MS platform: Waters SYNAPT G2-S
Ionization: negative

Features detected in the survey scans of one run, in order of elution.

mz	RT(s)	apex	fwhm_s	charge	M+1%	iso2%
527.301	481	3.3e2	11	-	-	-
503.293	481	3.0e2	7	-	-	-
830.663	481	2.4e2	8	-	-	-
379.175	481	2.2e2	8	-	-	-
361.166	482	1.4e3	9	-	-	-
381.226	482	6.8e2	31	-	-	-
622.301	482	4.3e2	11	-	-	-
211.135	482	4.2e2	6	-	-	-
729.343	482	3.5e2	12	-	-	-
846.670	482	3.2e2	30	-	-	-
453.264	482	3.0e2	10	-	-	-
688.278	482	2.5e2	9	-	-	-
683.638	482	2.4e2	9	-	-	-
473.327	483	7.6e2	7	-	-	-
681.622	483	4.6e2	48	-	-	-
514.893	483	4.3e2	5	-	-	-
889.573	483	4.1e2	6	-	-	-
806.590	483	4.1e2	19	-	-	-
552.267	483	3.4e2	12	-	-	-
726.625	483	3.4e2	27	-	-	-
480.309	485	4.3e2	11	-	-	-
890.689	485	4.0e2	28	-	-	-
591.215	485	3.8e2	16	-	-	-
511.374	485	3.3e2	30	-	-	-
424.246	486	1.1e3	9	1	40	-
337.163	486	1.0e3	5	-	-	-
596.292	486	6.8e2	36	1	40	-
435.204	486	6.5e2	6	-	-	-
501.320	486	6.2e2	7	-	-	-
429.187	486	3.1e2	10	-	-	-
528.271	486	3.1e2	19	-	-	-
570.535	486	2.8e2	12	-	-	-
279.614	487	5.8e2	22	-	-	-
361.285	487	5.2e2	20	-	-	-
415.233	487	4.7e2	6	-	-	-
317.180	487	3.5e2	10	-	-	-
275.885	487	3.2e2	10	-	-	-
845.692	487	3.2e2	9	-	-	-
335.186	487	3.0e2	14	-	-	-
284.965	488	1.2e3	5	-	-	-
607.419	488	9.7e2	58	-	-	-
405.262	488	3.9e2	9	-	-	-
345.170	488	3.2e2	44	-	-	-
256.236	488	2.5e2	8	-	-	-
571.292	489	7.2e2	8	-	-	-
317.175	489	5.8e2	33	-	-	-
477.278	489	5.5e2	12	-	-	-
513.278	489	4.4e2	15	-	-	-
569.309	489	4.1e2	16	-	-	-
508.337	489	3.5e2	11	-	-	-
152.995	489	3.1e2	8	-	-	-
592.264	489	2.5e2	6	-	-	-
554.315	490	7.3e2	18	-	-	-
682.255	490	6.2e2	51	-	-	-
570.280	490	4.9e2	24	-	-	-
745.375	490	4.5e2	10	-	-	-
590.356	490	4.1e2	34	-	-	-
663.283	490	3.7e2	23	-	-	-
524.301	490	3.7e2	22	-	-	-
900.494	490	3.4e2	11	-	-	-
415.173	490	3.2e2	6	-	-	-
435.345	490	3.1e2	15	-	-	-
480.342	490	2.8e2	13	-	-	-
677.522	490	2.7e2	24	-	-	-
517.316	491	1.2e3	6	-	-	-
860.540	491	1.0e3	11	-	-	-
654.602	491	4.6e2	31	-	-	-
437.229	491	3.9e2	31	-	-	-
209.079	491	3.5e2	7	-	-	-
548.288	491	3.3e2	10	-	-	-
924.493	491	3.0e2	5	-	-	-
263.131	492	1.4e3	12	-	-	-
793.357	492	6.3e2	14	-	-	-
311.222	492	5.8e2	15	-	-	-
809.526	492	5.2e2	20	-	-	-
569.268	492	5.1e2	47	-	-	-
319.120	492	4.8e2	5	-	-	-
927.675	492	4.3e2	36	-	-	-
873.719	492	4.2e2	19	-	-	-
659.203	492	3.3e2	16	-	-	-
298.614	492	2.8e2	6	-	-	-
595.287	493	1.3e3	31	-	-	-
494.360	493	7.4e2	24	-	-	-
600.227	493	3.6e2	46	-	-	-
546.834	493	3.4e2	14	-	-	-
745.558	494	7.8e2	8	-	-	-
268.868	494	6.6e2	45	-	-	-
731.533	494	4.4e2	10	-	-	-
643.301	494	4.2e2	8	-	-	-
918.724	494	3.9e2	21	-	-	-
276.172	494	3.7e2	14	-	-	-
543.254	494	2.8e2	7	-	-	-
498.260	496	1.0e3	21	-	-	-
504.309	496	5.3e2	18	-	-	-
410.859	496	4.4e2	17	-	-	-
348.189	496	4.1e2	33	-	-	-
1022.525	496	3.9e2	12	-	-	-
349.237	496	3.8e2	17	-	-	-
481.332	496	3.8e2	15	-	-	-
753.265	496	3.0e2	11	-	-	-
502.291	497	1.3e3	75	-	-	-
287.611	497	8.5e2	25	-	-	-
429.157	497	7.5e2	37	-	-	-
280.621	497	5.8e2	19	-	-	-
245.043	497	5.2e2	40	-	-	-
451.265	497	4.1e2	18	-	-	-
683.332	497	3.7e2	9	-	-	-
541.500	497	3.5e2	12	-	-	-
545.310	497	3.2e2	13	-	-	-
507.328	497	2.8e2	9	-	-	-
731.581	497	2.8e2	11	-	-	-
844.685	498	8.6e2	48	-	-	-
614.268	498	8.3e2	80	-	-	-
605.232	498	4.5e2	21	-	-	-
1089.507	498	4.4e2	37	-	-	-
862.659	498	4.3e2	46	-	-	-
511.373	498	4.2e2	8	-	-	-
323.640	498	3.3e2	7	-	-	-
750.243	498	3.2e2	9	-	-	-
926.504	498	3.1e2	6	-	-	-
309.642	499	1.4e3	44	-	-	-
684.336	499	1.0e3	4	-	-	-
200.881	499	8.5e2	51	-	-	-
832.507	499	7.7e2	13	-	-	-
303.625	499	7.7e2	15	-	-	-
608.424	499	4.4e2	40	-	-	-
890.692	499	4.2e2	11	-	-	-
567.254	499	3.5e2	28	-	-	-
520.301	499	3.2e2	6	-	-	-
685.278	500	1.3e3	9	1	28	45
554.382	500	1.1e3	38	-	-	-
672.335	500	9.1e2	5	-	-	-
600.316	500	8.0e2	19	-	-	-
808.506	500	6.5e2	23	-	-	-
682.631	500	6.4e2	20	-	-	-
415.173	500	4.9e2	7	-	-	-
838.542	500	4.4e2	16	-	-	-
290.119	500	4.2e2	17	-	-	-
362.205	500	3.9e2	21	-	-	-
450.262	501	1.3e3	23	-	-	-
661.320	501	1.0e3	14	-	-	-
454.227	501	7.3e2	20	-	-	-
317.638	501	6.9e2	26	-	-	-
591.214	501	6.7e2	15	-	-	-
910.549	501	5.4e2	8	-	-	-
778.561	501	5.3e2	21	-	-	-
671.329	501	4.8e2	13	-	-	-
731.525	501	4.4e2	12	-	-	-
480.322	501	4.3e2	15	-	-	-
351.217	501	4.0e2	10	-	-	-
930.531	501	3.2e2	18	-	-	-
598.303	502	7.2e2	31	-	-	-
637.272	502	5.6e2	34	-	-	-
524.231	502	5.0e2	22	-	-	-
677.495	502	4.9e2	22	-	-	-
315.623	502	4.8e2	18	-	-	-
310.642	502	3.8e2	10	-	-	-
206.898	503	1.4e3	50	-	-	-
193.087	503	7.0e2	6	-	-	-
331.190	503	5.6e2	37	-	-	-
667.307	503	5.0e2	9	-	-	-
758.605	503	4.0e2	12	-	-	-
305.625	503	3.7e2	8	-	-	-
435.203	503	3.5e2	16	-	-	-
347.186	504	1.5e3	99	-	-	-
721.378	504	8.9e2	11	-	-	-
622.293	504	5.8e2	17	-	-	-
748.400	504	4.8e2	20	-	-	-
588.464	504	3.3e2	9	-	-	-
733.501	504	3.1e2	13	-	-	-
276.171	504	2.9e2	9	-	-	-
522.370	505	1.4e3	70	-	-	-
342.872	505	1.1e3	50	-	-	-
316.632	505	1.0e3	33	2	55	-
227.202	505	5.9e2	25	-	-	-
505.257	505	5.5e2	13	-	-	-
561.323	505	5.3e2	41	-	-	-
595.158	505	5.0e2	10	-	-	-
535.301	505	3.8e2	9	-	-	-
552.293	505	3.7e2	5	-	-	-
311.169	505	3.4e2	10	-	-	-
898.577	505	2.8e2	9	-	-	-
583.324	507	7.2e2	10	-	-	-
807.394	507	6.2e2	8	-	-	-
747.564	507	4.3e2	15	-	-	-
813.544	507	4.0e2	11	-	-	-
905.533	507	3.6e2	8	-	-	-
726.542	507	3.0e2	5	-	-	-
676.490	508	1.3e3	19	-	-	-
510.370	508	1.3e3	48	-	-	-
872.716	508	8.4e2	55	-	-	-
308.635	508	7.8e2	55	-	-	-
303.232	508	5.6e2	43	-	-	-
485.326	508	5.3e2	5	-	-	-
435.345	508	4.1e2	11	-	-	-
465.261	508	4.1e2	11	-	-	-
687.233	508	3.1e2	9	-	-	-
510.286	509	1.0e3	12	-	-	-
682.632	509	6.8e2	42	-	-	-
195.906	509	6.8e2	11	-	-	-
